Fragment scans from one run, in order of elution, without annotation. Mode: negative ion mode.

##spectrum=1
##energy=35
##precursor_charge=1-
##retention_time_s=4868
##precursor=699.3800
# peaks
m/z 690.8055 | rel_int 3.3
m/z 680.8804 | rel_int 13.4
m/z 655.2128 | rel_int 4.0
m/z 653.3021 | rel_int 100.0
m/z 625.4575 | rel_int 7.0
m/z 614.7789 | rel_int 3.5
m/z 561.2137 | rel_int 4.5
m/z 487.3282 | rel_int 4.0
m/z 481.1753 | rel_int 3.5
m/z 397.0277 | rel_int 12.9

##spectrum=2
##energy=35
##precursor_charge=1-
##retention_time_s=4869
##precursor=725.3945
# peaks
m/z 708.6872 | rel_int 29.3
m/z 690.5825 | rel_int 11.8
m/z 682.4496 | rel_int 76.9
m/z 680.1213 | rel_int 60.4
m/z 666.6324 | rel_int 18.6
m/z 648.4766 | rel_int 10.3
m/z 622.0008 | rel_int 14.1
m/z 571.4422 | rel_int 17.3
m/z 554.4319 | rel_int 32.5
m/z 553.3621 | rel_int 100.0
m/z 532.3110 | rel_int 24.9
m/z 531.0838 | rel_int 21.3
m/z 469.3644 | rel_int 39.1
m/z 391.3524 | rel_int 49.1
m/z 256.2705 | rel_int 10.3
m/z 255.2861 | rel_int 56.7
m/z 240.9827 | rel_int 17.4
m/z 222.9888 | rel_int 9.2

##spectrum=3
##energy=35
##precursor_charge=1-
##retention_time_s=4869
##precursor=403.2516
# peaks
m/z 387.4649 | rel_int 16.1
m/z 385.3955 | rel_int 25.8
m/z 371.3269 | rel_int 7.2
m/z 365.2982 | rel_int 3.2
m/z 359.4113 | rel_int 34.8
m/z 357.1916 | rel_int 100.0
m/z 339.2542 | rel_int 77.0
m/z 331.3126 | rel_int 4.9
m/z 319.1190 | rel_int 6.5
m/z 293.1312 | rel_int 6.5
m/z 276.3015 | rel_int 3.3
m/z 207.1001 | rel_int 5.2

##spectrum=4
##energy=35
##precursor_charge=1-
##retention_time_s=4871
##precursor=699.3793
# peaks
m/z 681.3752 | rel_int 12.4
m/z 664.5685 | rel_int 5.2
m/z 655.1027 | rel_int 21.5
m/z 653.3466 | rel_int 100.0
m/z 619.5568 | rel_int 4.9
m/z 571.6682 | rel_int 5.0
m/z 569.9262 | rel_int 3.8
m/z 567.6390 | rel_int 4.3
m/z 525.5770 | rel_int 3.5
m/z 511.4315 | rel_int 3.7
m/z 473.3959 | rel_int 3.5
m/z 470.8221 | rel_int 10.3
m/z 380.3137 | rel_int 5.2
m/z 323.2286 | rel_int 3.6
m/z 265.9410 | rel_int 4.3

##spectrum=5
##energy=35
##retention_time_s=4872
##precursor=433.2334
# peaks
m/z 424.3715 | rel_int 3.3
m/z 415.3946 | rel_int 13.0
m/z 401.2422 | rel_int 100.0
m/z 387.0586 | rel_int 14.8
m/z 358.2950 | rel_int 21.4
m/z 357.1695 | rel_int 5.0
m/z 343.3065 | rel_int 3.4
m/z 288.3377 | rel_int 4.9
m/z 249.3058 | rel_int 11.1
m/z 233.1028 | rel_int 12.3
m/z 207.0596 | rel_int 8.9
m/z 153.1032 | rel_int 10.1

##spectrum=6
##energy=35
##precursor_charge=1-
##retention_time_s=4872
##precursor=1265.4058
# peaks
m/z 1251.5039 | rel_int 15.8
m/z 1248.3290 | rel_int 17.8
m/z 1220.3357 | rel_int 34.3
m/z 1186.9581 | rel_int 29.9
m/z 1182.9917 | rel_int 17.9
m/z 1145.1688 | rel_int 81.7
m/z 1129.4956 | rel_int 21.5
m/z 1127.4707 | rel_int 100.0
m/z 1126.5217 | rel_int 37.2
m/z 1085.4762 | rel_int 51.5
m/z 1083.5455 | rel_int 31.6
m/z 1013.0403 | rel_int 18.7
m/z 953.1140 | rel_int 17.8
m/z 937.5171 | rel_int 26.1
m/z 879.1602 | rel_int 31.8
m/z 833.2777 | rel_int 33.8
m/z 695.0752 | rel_int 20.1
m/z 479.1201 | rel_int 13.5

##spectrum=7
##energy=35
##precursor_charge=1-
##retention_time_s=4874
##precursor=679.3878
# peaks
m/z 664.2885 | rel_int 5.1
m/z 661.4802 | rel_int 4.9
m/z 635.3500 | rel_int 22.4
m/z 633.3198 | rel_int 11.5
m/z 597.2275 | rel_int 3.7
m/z 541.0685 | rel_int 6.9
m/z 535.3889 | rel_int 4.8
m/z 515.3522 | rel_int 3.8
m/z 482.1394 | rel_int 5.4
m/z 415.2513 | rel_int 41.8
m/z 397.2556 | rel_int 100.0
m/z 287.2779 | rel_int 3.9
m/z 235.0866 | rel_int 4.0

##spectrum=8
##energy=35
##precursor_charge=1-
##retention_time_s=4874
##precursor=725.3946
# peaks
m/z 718.1453 | rel_int 18.4
m/z 709.7800 | rel_int 37.5
m/z 708.9658 | rel_int 23.1
m/z 683.4951 | rel_int 96.9
m/z 681.3432 | rel_int 100.0
m/z 680.2344 | rel_int 51.6
m/z 679.4506 | rel_int 20.2
m/z 617.0536 | rel_int 14.1
m/z 572.1787 | rel_int 23.7
m/z 554.5089 | rel_int 37.9
m/z 553.3898 | rel_int 37.4
m/z 551.2582 | rel_int 22.2
m/z 501.2505 | rel_int 44.1
m/z 397.0787 | rel_int 16.7
m/z 392.3376 | rel_int 18.6
m/z 355.3271 | rel_int 14.4
m/z 321.3246 | rel_int 12.2
m/z 255.2717 | rel_int 20.9

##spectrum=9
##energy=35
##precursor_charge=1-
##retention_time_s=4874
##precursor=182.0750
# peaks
m/z 163.9821 | rel_int 100.0
m/z 162.0623 | rel_int 8.6
m/z 150.0645 | rel_int 8.8
m/z 143.9641 | rel_int 10.1
m/z 132.0368 | rel_int 12.4
m/z 125.9785 | rel_int 4.3
m/z 119.9524 | rel_int 22.1
m/z 113.9478 | rel_int 9.4
m/z 102.0074 | rel_int 29.3
m/z 101.0038 | rel_int 17.8
m/z 89.9038 | rel_int 13.2
m/z 88.9002 | rel_int 13.7
m/z 73.0960 | rel_int 3.5

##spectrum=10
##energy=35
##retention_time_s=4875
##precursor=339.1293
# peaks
m/z 323.3726 | rel_int 15.7
m/z 321.3387 | rel_int 93.2
m/z 295.3445 | rel_int 4.3
m/z 293.0904 | rel_int 3.3
m/z 268.1516 | rel_int 3.9
m/z 255.2504 | rel_int 4.9
m/z 207.1370 | rel_int 100.0
m/z 184.1630 | rel_int 5.9
m/z 183.0751 | rel_int 6.0
m/z 161.0399 | rel_int 8.5
m/z 100.9947 | rel_int 3.3

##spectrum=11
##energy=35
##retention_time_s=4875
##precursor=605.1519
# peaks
m/z 587.2729 | rel_int 7.3
m/z 573.5336 | rel_int 4.4
m/z 563.3265 | rel_int 92.8
m/z 558.9402 | rel_int 3.1
m/z 545.2766 | rel_int 48.1
m/z 531.8076 | rel_int 3.1
m/z 525.5113 | rel_int 3.3
m/z 474.1884 | rel_int 3.7
m/z 473.2039 | rel_int 24.3
m/z 437.0566 | rel_int 3.7
m/z 269.1469 | rel_int 100.0

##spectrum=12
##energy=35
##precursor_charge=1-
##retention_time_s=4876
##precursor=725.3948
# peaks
m/z 679.2691 | rel_int 100.0
m/z 571.4561 | rel_int 3.9
m/z 553.3881 | rel_int 9.0
m/z 531.3395 | rel_int 8.1
m/z 397.2231 | rel_int 6.7
m/z 391.2953 | rel_int 4.7
m/z 255.2928 | rel_int 6.1
m/z 241.0115 | rel_int 3.7

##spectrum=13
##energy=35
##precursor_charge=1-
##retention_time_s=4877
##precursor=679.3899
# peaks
m/z 635.3362 | rel_int 9.2
m/z 595.1154 | rel_int 5.2
m/z 415.1948 | rel_int 48.2
m/z 397.1931 | rel_int 100.0
m/z 305.1135 | rel_int 9.5
m/z 287.1637 | rel_int 8.2
m/z 281.1947 | rel_int 4.2
m/z 245.0844 | rel_int 5.7
m/z 234.9959 | rel_int 12.8

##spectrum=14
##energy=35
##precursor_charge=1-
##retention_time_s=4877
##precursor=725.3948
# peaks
m/z 709.1888 | rel_int 44.4
m/z 683.3953 | rel_int 64.2
m/z 681.5186 | rel_int 100.0
m/z 680.7660 | rel_int 49.3
m/z 663.1214 | rel_int 22.6
m/z 648.6199 | rel_int 23.5
m/z 555.4920 | rel_int 20.8
m/z 554.4393 | rel_int 35.9
m/z 553.4064 | rel_int 49.9
m/z 551.3034 | rel_int 38.5
m/z 537.5936 | rel_int 14.6
m/z 533.2530 | rel_int 41.5
m/z 519.3971 | rel_int 31.7
m/z 443.8442 | rel_int 14.2
m/z 385.4666 | rel_int 33.6
m/z 297.2329 | rel_int 16.8
m/z 255.1891 | rel_int 13.2
m/z 241.0909 | rel_int 21.1

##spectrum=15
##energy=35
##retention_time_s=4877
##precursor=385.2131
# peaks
m/z 369.4160 | rel_int 3.9
m/z 367.2554 | rel_int 22.6
m/z 342.2219 | rel_int 5.4
m/z 341.2607 | rel_int 64.0
m/z 339.2187 | rel_int 75.2
m/z 325.3358 | rel_int 4.4
m/z 324.1821 | rel_int 3.5
m/z 323.3996 | rel_int 3.5
m/z 300.3532 | rel_int 5.1
m/z 298.2307 | rel_int 15.9
m/z 270.2997 | rel_int 11.6
m/z 258.2722 | rel_int 3.2
m/z 256.2043 | rel_int 100.0
m/z 255.2427 | rel_int 4.7
m/z 219.1118 | rel_int 45.7
m/z 202.0073 | rel_int 3.3
m/z 176.0809 | rel_int 10.6
m/z 147.9719 | rel_int 4.3

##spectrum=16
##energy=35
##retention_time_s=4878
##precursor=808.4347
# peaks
m/z 791.7654 | rel_int 30.1
m/z 790.4365 | rel_int 25.0
m/z 786.3018 | rel_int 21.6
m/z 772.3886 | rel_int 26.1
m/z 764.9489 | rel_int 17.0
m/z 762.6412 | rel_int 42.2
m/z 761.2688 | rel_int 13.0
m/z 737.2249 | rel_int 39.4
m/z 679.2842 | rel_int 100.0
m/z 674.7258 | rel_int 14.2
m/z 651.0685 | rel_int 22.7
m/z 618.1505 | rel_int 19.6
m/z 519.2184 | rel_int 15.4
m/z 482.2261 | rel_int 25.8
m/z 464.1430 | rel_int 28.4
m/z 435.4947 | rel_int 14.2
m/z 430.3809 | rel_int 38.7
m/z 397.1655 | rel_int 36.4

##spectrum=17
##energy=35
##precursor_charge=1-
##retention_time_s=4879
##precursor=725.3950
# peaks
m/z 679.3212 | rel_int 100.0
m/z 553.4291 | rel_int 10.0
m/z 531.3198 | rel_int 7.4
m/z 397.2181 | rel_int 6.0
m/z 241.0338 | rel_int 3.6

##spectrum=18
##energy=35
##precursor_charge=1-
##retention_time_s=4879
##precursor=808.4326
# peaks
m/z 791.9662 | rel_int 12.8
m/z 789.6539 | rel_int 37.2
m/z 778.2385 | rel_int 35.8
m/z 777.0258 | rel_int 16.3
m/z 776.3022 | rel_int 42.6
m/z 772.1300 | rel_int 12.2
m/z 764.2694 | rel_int 41.0
m/z 763.3217 | rel_int 32.9
m/z 761.9174 | rel_int 60.9
m/z 746.9805 | rel_int 31.8
m/z 679.4048 | rel_int 100.0
m/z 652.5004 | rel_int 26.9
m/z 561.0908 | rel_int 20.4
m/z 510.5297 | rel_int 29.7
m/z 502.4537 | rel_int 33.6
m/z 447.3169 | rel_int 22.6
m/z 402.0116 | rel_int 13.0
m/z 397.1470 | rel_int 17.9

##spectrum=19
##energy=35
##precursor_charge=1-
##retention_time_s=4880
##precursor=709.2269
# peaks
m/z 700.2087 | rel_int 10.7
m/z 678.9146 | rel_int 4.2
m/z 677.5351 | rel_int 6.0
m/z 672.3554 | rel_int 4.4
m/z 665.4802 | rel_int 19.7
m/z 664.6028 | rel_int 7.1
m/z 662.9881 | rel_int 5.4
m/z 651.6595 | rel_int 4.2
m/z 589.8399 | rel_int 3.7
m/z 537.9348 | rel_int 4.8
m/z 531.8414 | rel_int 7.0
m/z 523.1360 | rel_int 6.1
m/z 515.1182 | rel_int 100.0
m/z 475.5397 | rel_int 7.0
m/z 471.4080 | rel_int 73.8
m/z 464.3287 | rel_int 4.6
m/z 444.2255 | rel_int 8.0
m/z 368.2791 | rel_int 4.7

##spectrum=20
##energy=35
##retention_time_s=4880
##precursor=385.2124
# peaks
m/z 367.3711 | rel_int 28.5
m/z 358.0630 | rel_int 3.1
m/z 342.3476 | rel_int 5.6
m/z 341.2911 | rel_int 62.3
m/z 339.1799 | rel_int 80.0
m/z 326.3711 | rel_int 3.1
m/z 323.2320 | rel_int 4.7
m/z 298.3714 | rel_int 10.0
m/z 291.0246 | rel_int 3.4
m/z 282.1077 | rel_int 8.1
m/z 273.1981 | rel_int 3.0
m/z 258.1941 | rel_int 11.7
m/z 256.1519 | rel_int 100.0
m/z 219.0874 | rel_int 56.3
m/z 202.0906 | rel_int 3.2
m/z 187.1161 | rel_int 4.8
m/z 176.0089 | rel_int 16.5
m/z 148.0027 | rel_int 9.9

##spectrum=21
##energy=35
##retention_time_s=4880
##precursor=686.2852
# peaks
m/z 668.2960 | rel_int 5.8
m/z 642.3795 | rel_int 17.2
m/z 640.5237 | rel_int 5.1
m/z 599.3162 | rel_int 100.0
m/z 444.3813 | rel_int 7.2
m/z 357.1014 | rel_int 76.8
m/z 339.2640 | rel_int 8.8
m/z 280.1825 | rel_int 5.5
m/z 279.3439 | rel_int 44.1
m/z 255.2988 | rel_int 10.5

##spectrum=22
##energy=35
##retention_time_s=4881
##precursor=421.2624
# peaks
m/z 404.1231 | rel_int 5.5
m/z 403.1497 | rel_int 14.7
m/z 401.0594 | rel_int 14.1
m/z 389.2832 | rel_int 11.9
m/z 377.2433 | rel_int 38.5
m/z 375.4454 | rel_int 5.0
m/z 374.6852 | rel_int 34.8
m/z 363.3593 | rel_int 5.9
m/z 361.1411 | rel_int 5.5
m/z 358.9551 | rel_int 8.9
m/z 357.3002 | rel_int 100.0
m/z 352.9167 | rel_int 5.2
m/z 341.3228 | rel_int 14.7
m/z 339.4030 | rel_int 58.4
m/z 325.3739 | rel_int 43.2
m/z 313.2763 | rel_int 6.7
m/z 301.2457 | rel_int 58.2
m/z 299.8406 | rel_int 14.6

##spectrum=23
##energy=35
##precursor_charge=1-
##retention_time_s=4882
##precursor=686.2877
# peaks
m/z 667.7858 | rel_int 3.6
m/z 642.4255 | rel_int 19.5
m/z 640.2903 | rel_int 3.8
m/z 599.3932 | rel_int 100.0
m/z 529.6318 | rel_int 3.3
m/z 444.2612 | rel_int 5.1
m/z 357.2091 | rel_int 95.6
m/z 339.2899 | rel_int 4.7
m/z 280.1583 | rel_int 4.2
m/z 279.3352 | rel_int 28.4
m/z 255.1742 | rel_int 13.1

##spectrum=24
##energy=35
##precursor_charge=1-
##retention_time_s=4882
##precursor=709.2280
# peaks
m/z 691.6841 | rel_int 6.4
m/z 690.8116 | rel_int 8.8
m/z 689.9025 | rel_int 6.9
m/z 677.4819 | rel_int 3.6
m/z 675.4349 | rel_int 4.5
m/z 665.5369 | rel_int 7.2
m/z 664.7074 | rel_int 15.3
m/z 662.4423 | rel_int 4.6
m/z 647.3384 | rel_int 8.1
m/z 537.3643 | rel_int 10.6
m/z 515.1692 | rel_int 63.0
m/z 511.4613 | rel_int 6.3
m/z 508.3586 | rel_int 3.2
m/z 471.3472 | rel_int 100.0
m/z 423.3068 | rel_int 3.4
m/z 377.8976 | rel_int 3.1
m/z 370.2851 | rel_int 3.1
m/z 284.3392 | rel_int 4.3

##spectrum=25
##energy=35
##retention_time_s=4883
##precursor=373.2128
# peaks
m/z 356.2051 | rel_int 3.0
m/z 355.2607 | rel_int 100.0
m/z 345.3522 | rel_int 69.0
m/z 329.3050 | rel_int 3.7
m/z 328.2302 | rel_int 7.9
m/z 303.3352 | rel_int 32.3
m/z 290.2340 | rel_int 11.3
m/z 245.2767 | rel_int 5.4
m/z 220.9550 | rel_int 6.9
m/z 203.0974 | rel_int 4.2

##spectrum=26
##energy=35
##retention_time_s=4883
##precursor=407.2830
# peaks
m/z 389.3250 | rel_int 100.0
m/z 361.1215 | rel_int 8.5
m/z 343.3550 | rel_int 11.4
m/z 311.0364 | rel_int 5.7

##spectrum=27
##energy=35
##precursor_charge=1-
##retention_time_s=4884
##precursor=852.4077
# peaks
m/z 834.2629 | rel_int 22.5
m/z 821.3139 | rel_int 22.9
m/z 816.0610 | rel_int 55.4
m/z 814.6203 | rel_int 20.4
m/z 808.4163 | rel_int 100.0
m/z 807.5121 | rel_int 27.8
m/z 755.6134 | rel_int 27.1
m/z 706.0630 | rel_int 15.1
m/z 693.7440 | rel_int 23.5
m/z 680.6943 | rel_int 22.8
m/z 674.9946 | rel_int 32.0
m/z 639.7257 | rel_int 30.6
m/z 602.4352 | rel_int 30.5
m/z 590.4420 | rel_int 33.2
m/z 587.6215 | rel_int 61.8
m/z 579.6494 | rel_int 12.4
m/z 433.2610 | rel_int 20.0
m/z 306.1198 | rel_int 78.9

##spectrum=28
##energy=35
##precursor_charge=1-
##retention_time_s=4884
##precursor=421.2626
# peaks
m/z 403.3354 | rel_int 45.0
m/z 402.3319 | rel_int 6.9
m/z 392.1104 | rel_int 5.6
m/z 377.4045 | rel_int 18.8
m/z 375.2165 | rel_int 49.5
m/z 373.8979 | rel_int 4.4
m/z 357.3118 | rel_int 100.0
m/z 341.3069 | rel_int 20.4
m/z 339.4086 | rel_int 36.9
m/z 335.3974 | rel_int 3.3
m/z 333.3946 | rel_int 3.6
m/z 325.3062 | rel_int 60.3
m/z 301.2648 | rel_int 56.7
m/z 299.3503 | rel_int 4.3
m/z 275.2556 | rel_int 3.3
m/z 260.7893 | rel_int 6.6
m/z 218.8507 | rel_int 3.4
m/z 212.8599 | rel_int 3.5

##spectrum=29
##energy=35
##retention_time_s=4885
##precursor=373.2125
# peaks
m/z 356.3623 | rel_int 3.7
m/z 355.2841 | rel_int 100.0
m/z 345.3306 | rel_int 77.1
m/z 329.3474 | rel_int 4.2
m/z 328.3623 | rel_int 9.3
m/z 327.3767 | rel_int 7.5
m/z 303.3189 | rel_int 48.1
m/z 290.3172 | rel_int 15.2
m/z 246.2035 | rel_int 3.9
m/z 245.2758 | rel_int 7.3
m/z 221.1044 | rel_int 12.3

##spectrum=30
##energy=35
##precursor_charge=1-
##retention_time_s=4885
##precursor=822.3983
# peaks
m/z 808.2386 | rel_int 16.3
m/z 804.1917 | rel_int 13.7
m/z 803.3072 | rel_int 21.3
m/z 778.5458 | rel_int 65.7
m/z 777.5750 | rel_int 16.5
m/z 776.1590 | rel_int 29.4
m/z 775.0037 | rel_int 19.7
m/z 760.4612 | rel_int 39.6
m/z 745.1938 | rel_int 23.7
m/z 726.2122 | rel_int 38.0
m/z 580.1360 | rel_int 15.7
m/z 566.9384 | rel_int 21.1
m/z 531.4915 | rel_int 12.4
m/z 469.2180 | rel_int 23.5
m/z 306.1192 | rel_int 100.0
m/z 288.2357 | rel_int 26.4
m/z 283.3431 | rel_int 10.5
m/z 254.2266 | rel_int 12.9

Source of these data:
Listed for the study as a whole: Petroselinum crispum, blank sample
Acquired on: LTQ-FT (Thermo Fisher Scientific)
Sample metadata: tissue: root; organism: Petroselinum crispum; cultivar: Paramount; treatment: cultivation shelf grown
Data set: LC-MS analysis of parsley
Repository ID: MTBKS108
